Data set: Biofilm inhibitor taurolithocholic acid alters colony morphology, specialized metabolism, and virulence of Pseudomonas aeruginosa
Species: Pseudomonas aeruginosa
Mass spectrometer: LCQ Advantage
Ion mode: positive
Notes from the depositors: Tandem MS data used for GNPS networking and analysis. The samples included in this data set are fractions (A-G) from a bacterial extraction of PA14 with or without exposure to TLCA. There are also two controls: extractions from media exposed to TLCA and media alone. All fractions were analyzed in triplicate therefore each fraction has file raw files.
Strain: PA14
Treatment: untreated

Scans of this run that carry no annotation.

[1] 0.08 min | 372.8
<pre>
355.8 (I=100);
356.8 (I=67);
285.6 (I=10);
146.9 (I=8);
354.6 (I=5);
286.6 (I=3);
284.3 (I=3);
270.4 (I=3);
122.9 (I=2);
340.1 (I=2)
</pre>

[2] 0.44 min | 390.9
<pre>
149.1 (I=100);
278.9 (I=36);
278.3 (I=35);
166.6 (I=30);
260.8 (I=11);
164.7 (I=7)
</pre>

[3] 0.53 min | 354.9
<pre>
284.7 (I=100);
267.0 (I=12);
302.3 (I=10);
269.3 (I=6);
283.6 (I=5);
339.0 (I=2);
289.7 (I=2);
355.0 (I=2)
</pre>

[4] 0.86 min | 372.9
<pre>
355.8 (I=100);
356.7 (I=64);
286.7 (I=16);
269.0 (I=6);
285.8 (I=6);
373.1 (I=4);
354.7 (I=3)
</pre>

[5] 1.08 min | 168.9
<pre>
150.8 (I=100);
107.0 (I=53);
122.4 (I=20);
105.1 (I=12);
95.1 (I=8)
</pre>

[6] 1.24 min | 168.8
<pre>
150.7 (I=100);
106.0 (I=55);
112.8 (I=18);
106.9 (I=11);
92.5 (I=8);
126.8 (I=8);
122.5 (I=8);
149.4 (I=7);
125.0 (I=4);
133.2 (I=3)
</pre>

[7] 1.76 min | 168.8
<pre>
150.6 (I=100);
122.5 (I=11);
110.9 (I=9);
58.6 (I=6);
94.8 (I=5);
126.0 (I=5)
</pre>

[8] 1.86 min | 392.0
<pre>
149.0 (I=100);
278.6 (I=94);
166.8 (I=49);
150.2 (I=35);
279.8 (I=29);
260.4 (I=28);
120.9 (I=10);
112.7 (I=9);
259.4 (I=3)
</pre>

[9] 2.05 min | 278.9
<pre>
204.4 (I=100);
148.8 (I=39);
105.9 (I=13);
203.4 (I=3)
</pre>

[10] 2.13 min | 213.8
<pre>
157.7 (I=100);
194.8 (I=46);
166.9 (I=42);
177.1 (I=15);
140.3 (I=11);
197.0 (I=11);
85.7 (I=10);
86.6 (I=8);
120.7 (I=7);
110.8 (I=6);
185.0 (I=5);
180.6 (I=5);
198.5 (I=4);
182.1 (I=4);
156.7 (I=3);
178.8 (I=3)
</pre>

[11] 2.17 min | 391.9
<pre>
149.0 (I=100);
278.8 (I=70);
166.8 (I=50);
260.5 (I=15);
278.1 (I=9);
149.9 (I=7);
279.9 (I=4);
167.7 (I=4);
387.1 (I=3);
112.8 (I=3);
259.1 (I=3)
</pre>

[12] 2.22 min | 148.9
<pre>
116.6 (I=100);
134.6 (I=41);
72.5 (I=12);
134.0 (I=10);
121.0 (I=8);
102.3 (I=6);
130.7 (I=5);
84.6 (I=4)
</pre>

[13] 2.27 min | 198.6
<pre>
180.7 (I=100);
166.7 (I=76);
179.8 (I=66);
183.3 (I=56);
110.8 (I=33);
165.9 (I=31);
162.6 (I=27);
118.9 (I=26);
168.9 (I=26);
68.9 (I=25);
174.6 (I=25);
153.0 (I=24);
184.8 (I=24);
94.8 (I=23);
84.9 (I=22);
106.8 (I=15);
152.0 (I=10);
104.7 (I=7);
172.2 (I=5)
</pre>

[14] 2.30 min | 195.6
<pre>
163.7 (I=100);
181.6 (I=64);
180.4 (I=62);
162.9 (I=59);
176.9 (I=44);
148.5 (I=29);
156.9 (I=23);
88.8 (I=21);
134.8 (I=20);
177.6 (I=16);
138.0 (I=14);
168.6 (I=12);
161.0 (I=10);
159.3 (I=10);
131.6 (I=9);
106.5 (I=8);
132.7 (I=8);
136.5 (I=6);
167.2 (I=4)
</pre>

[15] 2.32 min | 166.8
<pre>
152.6 (I=100);
134.7 (I=48);
148.8 (I=24);
104.9 (I=14);
151.6 (I=9);
121.0 (I=8);
150.1 (I=7);
166.4 (I=6);
123.8 (I=5);
125.0 (I=5);
119.9 (I=4);
131.7 (I=3);
122.8 (I=3)
</pre>

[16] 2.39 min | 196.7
<pre>
163.6 (I=100);
181.4 (I=38);
178.8 (I=11);
180.5 (I=9);
164.7 (I=7);
179.7 (I=6);
195.1 (I=5);
133.9 (I=5);
182.6 (I=5);
178.0 (I=4);
172.8 (I=3);
153.0 (I=2);
137.1 (I=2)
</pre>

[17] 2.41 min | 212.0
<pre>
149.1 (I=100);
150.0 (I=56);
192.9 (I=51);
176.3 (I=50);
106.5 (I=43);
195.0 (I=34);
194.3 (I=28);
158.8 (I=25);
81.1 (I=22);
153.8 (I=20);
179.7 (I=18);
167.4 (I=11);
150.8 (I=11);
94.5 (I=10);
165.9 (I=10);
178.9 (I=9);
165.0 (I=8);
174.9 (I=7)
</pre>

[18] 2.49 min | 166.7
<pre>
152.6 (I=100);
148.7 (I=72);
134.8 (I=65);
151.5 (I=18);
104.7 (I=18);
120.2 (I=12);
141.7 (I=8);
130.7 (I=8);
147.6 (I=6);
105.8 (I=6);
133.8 (I=4);
120.9 (I=3);
166.8 (I=3);
146.7 (I=2);
150.5 (I=2);
138.7 (I=2)
</pre>

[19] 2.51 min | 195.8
<pre>
163.7 (I=100);
181.6 (I=49);
176.9 (I=28);
180.3 (I=15);
162.8 (I=15);
148.7 (I=13);
178.5 (I=13);
106.9 (I=6);
132.9 (I=6);
167.5 (I=5);
151.0 (I=4);
114.9 (I=3)
</pre>

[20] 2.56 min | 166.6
<pre>
152.6 (I=100);
134.7 (I=35);
148.7 (I=25);
138.9 (I=17);
119.9 (I=13);
104.8 (I=11);
123.1 (I=10);
133.8 (I=9);
121.0 (I=8);
130.9 (I=6);
124.0 (I=3)
</pre>

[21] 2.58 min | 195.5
<pre>
162.6 (I=100);
177.1 (I=84);
164.6 (I=27);
132.8 (I=23);
163.6 (I=21);
178.6 (I=16);
106.9 (I=15);
134.7 (I=14);
150.9 (I=14);
180.8 (I=12);
148.4 (I=11);
118.8 (I=11);
168.1 (I=8);
88.8 (I=6);
124.7 (I=5);
138.1 (I=3)
</pre>

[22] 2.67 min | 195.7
<pre>
181.4 (I=100);
163.7 (I=72);
162.9 (I=51);
180.5 (I=39);
195.9 (I=20);
132.9 (I=16);
95.0 (I=14);
177.0 (I=9);
112.9 (I=9);
161.0 (I=8);
150.9 (I=8);
145.7 (I=6);
179.0 (I=4);
119.8 (I=4);
177.6 (I=3)
</pre>

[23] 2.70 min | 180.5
<pre>
162.7 (I=100);
123.0 (I=39);
148.8 (I=37);
163.9 (I=16);
106.7 (I=16);
121.0 (I=13);
104.9 (I=8);
152.9 (I=7);
166.5 (I=6);
134.9 (I=3);
133.8 (I=3)
</pre>

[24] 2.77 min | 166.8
<pre>
134.8 (I=100);
152.6 (I=76);
148.8 (I=60);
166.5 (I=48);
151.9 (I=31);
119.9 (I=14);
105.8 (I=10);
104.9 (I=8);
107.0 (I=7);
133.8 (I=6);
83.2 (I=4);
154.5 (I=3);
150.0 (I=2);
123.0 (I=2)
</pre>

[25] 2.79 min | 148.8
<pre>
116.7 (I=100);
134.5 (I=44);
120.7 (I=26);
116.1 (I=14);
130.3 (I=12);
131.0 (I=10);
148.8 (I=6);
128.9 (I=5);
138.2 (I=4)
</pre>

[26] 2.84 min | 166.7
<pre>
152.7 (I=100);
134.7 (I=48);
148.5 (I=41);
152.0 (I=27);
105.0 (I=16);
150.1 (I=9);
106.4 (I=8);
154.7 (I=7);
110.8 (I=3);
119.8 (I=2)
</pre>

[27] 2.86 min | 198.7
<pre>
166.5 (I=100);
181.0 (I=93);
162.9 (I=61);
151.1 (I=47);
184.1 (I=41);
82.9 (I=32);
179.2 (I=30);
152.9 (I=21);
168.2 (I=18);
198.6 (I=13);
167.4 (I=12);
128.4 (I=11);
136.8 (I=11);
174.2 (I=10);
169.9 (I=8);
182.5 (I=8);
110.6 (I=8);
184.7 (I=6);
142.9 (I=4);
123.0 (I=4)
</pre>

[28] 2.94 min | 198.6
<pre>
166.8 (I=100);
183.7 (I=49);
110.7 (I=34);
181.0 (I=24);
99.0 (I=23);
170.9 (I=21);
166.1 (I=18);
70.9 (I=17);
184.5 (I=14);
154.7 (I=12);
121.1 (I=12);
134.1 (I=12);
164.8 (I=10);
154.1 (I=6);
141.7 (I=5)
</pre>

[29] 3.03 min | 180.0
<pre>
162.6 (I=100);
165.6 (I=24);
164.6 (I=17);
104.7 (I=12);
105.8 (I=9);
152.4 (I=8);
148.1 (I=8);
176.7 (I=8);
144.7 (I=7);
109.2 (I=5);
167.0 (I=5);
180.3 (I=5);
132.8 (I=4);
153.6 (I=2)
</pre>

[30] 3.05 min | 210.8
<pre>
148.9 (I=100);
192.7 (I=29);
136.9 (I=18);
133.0 (I=11);
195.1 (I=11);
196.4 (I=7);
175.8 (I=6);
175.0 (I=5);
177.8 (I=5);
195.8 (I=4);
156.7 (I=4);
182.9 (I=3);
130.6 (I=3);
179.3 (I=2)
</pre>

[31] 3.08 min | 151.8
<pre>
134.8 (I=100);
132.9 (I=55);
108.9 (I=33);
107.5 (I=22);
140.6 (I=18);
89.7 (I=17);
123.1 (I=8);
123.9 (I=5);
44.7 (I=4)
</pre>

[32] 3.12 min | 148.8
<pre>
116.7 (I=100);
134.6 (I=46);
148.5 (I=19);
130.8 (I=8);
104.9 (I=6);
133.1 (I=6);
102.1 (I=5);
149.1 (I=4);
129.5 (I=3)
</pre>

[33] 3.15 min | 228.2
<pre>
210.9 (I=100);
210.2 (I=11);
192.6 (I=9);
213.8 (I=9);
136.7 (I=8);
228.1 (I=3);
209.1 (I=3)
</pre>

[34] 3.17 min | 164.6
<pre>
149.6 (I=100);
150.7 (I=59);
131.7 (I=30);
133.8 (I=21);
132.7 (I=21);
147.6 (I=14);
119.7 (I=10);
134.8 (I=9);
89.9 (I=8);
117.5 (I=8);
108.7 (I=7);
105.8 (I=7);
107.9 (I=5);
120.4 (I=5);
136.0 (I=3);
145.8 (I=3);
130.7 (I=2);
138.7 (I=2)
</pre>

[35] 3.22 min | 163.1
<pre>
106.7 (I=100);
104.9 (I=65);
116.7 (I=49);
120.5 (I=37);
133.6 (I=35);
131.2 (I=30);
163.3 (I=24);
144.9 (I=21);
88.6 (I=18);
130.3 (I=18);
148.6 (I=15);
117.6 (I=14);
132.1 (I=12);
147.9 (I=9);
135.0 (I=8);
76.5 (I=7);
150.5 (I=7);
149.6 (I=7);
118.7 (I=4);
91.3 (I=4);
102.9 (I=4);
100.6 (I=3)
</pre>

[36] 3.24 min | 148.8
<pre>
116.7 (I=100);
134.6 (I=66);
133.5 (I=10);
130.7 (I=10);
86.8 (I=5);
148.8 (I=5);
120.2 (I=5);
138.6 (I=4);
84.8 (I=3);
110.8 (I=3)
</pre>

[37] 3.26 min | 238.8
<pre>
162.9 (I=100);
225.4 (I=17);
206.0 (I=11);
206.7 (I=7);
221.0 (I=7);
188.4 (I=7);
202.9 (I=6);
238.5 (I=5);
148.7 (I=4);
208.0 (I=4);
228.4 (I=4);
224.1 (I=3)
</pre>

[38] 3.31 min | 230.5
<pre>
213.0 (I=100);
202.3 (I=47);
184.6 (I=38);
194.8 (I=35);
215.5 (I=17);
197.6 (I=13);
216.2 (I=4)
</pre>

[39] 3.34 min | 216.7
<pre>
198.8 (I=100);
146.8 (I=30);
202.8 (I=25);
159.3 (I=20);
152.8 (I=19);
154.8 (I=15);
194.3 (I=15);
110.9 (I=14);
197.7 (I=10);
199.5 (I=9);
172.8 (I=8);
128.8 (I=8);
181.0 (I=6);
110.2 (I=4);
171.0 (I=2);
160.1 (I=2)
</pre>

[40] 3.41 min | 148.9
<pre>
116.7 (I=100);
134.5 (I=76);
130.7 (I=21);
106.9 (I=14);
80.9 (I=10);
60.7 (I=9);
133.1 (I=9);
104.8 (I=6);
115.3 (I=6);
129.8 (I=6);
116.0 (I=5);
87.8 (I=4);
101.8 (I=4);
138.4 (I=4)
</pre>

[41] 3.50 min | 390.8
<pre>
149.0 (I=100);
166.7 (I=74);
278.7 (I=70);
376.7 (I=11);
375.4 (I=7);
260.6 (I=5);
165.0 (I=5);
329.9 (I=3);
351.3 (I=3);
295.4 (I=2);
180.7 (I=2);
268.5 (I=2)
</pre>

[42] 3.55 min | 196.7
<pre>
163.7 (I=100);
181.4 (I=69);
178.8 (I=12);
182.5 (I=10);
164.7 (I=9);
160.7 (I=9);
177.8 (I=4);
180.6 (I=3);
147.0 (I=3);
179.6 (I=2)
</pre>

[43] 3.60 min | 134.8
<pre>
116.6 (I=100);
106.3 (I=48);
120.8 (I=33);
88.9 (I=26);
72.9 (I=26);
104.4 (I=16);
44.8 (I=15);
42.8 (I=14);
101.8 (I=12);
58.9 (I=11);
118.5 (I=8);
70.5 (I=6);
71.9 (I=5);
107.1 (I=2)
</pre>

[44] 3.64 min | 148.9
<pre>
134.6 (I=100);
116.7 (I=87);
131.0 (I=18);
107.1 (I=8);
84.8 (I=7);
73.6 (I=6);
44.5 (I=6);
105.2 (I=6);
138.9 (I=5);
133.9 (I=4)
</pre>

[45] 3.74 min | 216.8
<pre>
198.9 (I=100);
110.8 (I=16);
199.9 (I=15);
201.8 (I=14);
181.8 (I=13);
123.0 (I=11);
170.8 (I=11);
144.9 (I=10);
202.7 (I=9);
121.0 (I=8);
155.7 (I=7);
193.8 (I=7);
104.8 (I=6);
180.9 (I=6);
159.4 (I=4);
112.6 (I=4);
158.0 (I=3);
204.2 (I=2)
</pre>

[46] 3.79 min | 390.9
<pre>
149.0 (I=100);
278.7 (I=54);
166.7 (I=36);
260.4 (I=20);
250.7 (I=11);
358.9 (I=8);
163.2 (I=8);
326.8 (I=7);
372.9 (I=6);
259.2 (I=5);
182.4 (I=3);
112.4 (I=2);
318.3 (I=2)
</pre>

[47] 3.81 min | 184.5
<pre>
166.9 (I=100);
165.9 (I=42);
121.0 (I=22);
169.6 (I=20);
152.8 (I=19);
107.0 (I=12);
148.0 (I=8);
70.9 (I=4)
</pre>

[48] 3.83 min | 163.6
<pre>
106.8 (I=100);
149.8 (I=76);
104.9 (I=52);
163.2 (I=47);
106.0 (I=39);
146.9 (I=36);
144.8 (I=26);
148.5 (I=25);
130.8 (I=22);
89.9 (I=18);
153.0 (I=14);
121.0 (I=13);
94.8 (I=13);
133.6 (I=12);
129.8 (I=12);
119.8 (I=12);
100.7 (I=11);
117.9 (I=10);
107.8 (I=8);
103.8 (I=6);
118.9 (I=5);
134.8 (I=5);
86.6 (I=5);
138.2 (I=4);
88.5 (I=4);
116.8 (I=4)
</pre>

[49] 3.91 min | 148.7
<pre>
134.4 (I=100);
116.6 (I=92);
84.8 (I=20);
115.7 (I=15);
107.0 (I=13);
101.8 (I=11);
72.9 (I=8);
102.6 (I=6);
148.7 (I=6);
89.6 (I=5);
120.8 (I=4);
101.0 (I=3)
</pre>

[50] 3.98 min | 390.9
<pre>
149.0 (I=100);
278.7 (I=51);
166.7 (I=43);
298.7 (I=7);
260.2 (I=7);
164.3 (I=7);
250.7 (I=6);
376.0 (I=5);
112.7 (I=5);
148.2 (I=5);
337.2 (I=4);
260.9 (I=4)
</pre>

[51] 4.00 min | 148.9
<pre>
116.7 (I=100);
134.4 (I=54);
148.6 (I=12);
130.8 (I=11);
75.8 (I=8);
84.9 (I=6);
102.1 (I=4);
116.0 (I=3);
119.4 (I=2);
138.6 (I=2);
106.9 (I=2)
</pre>
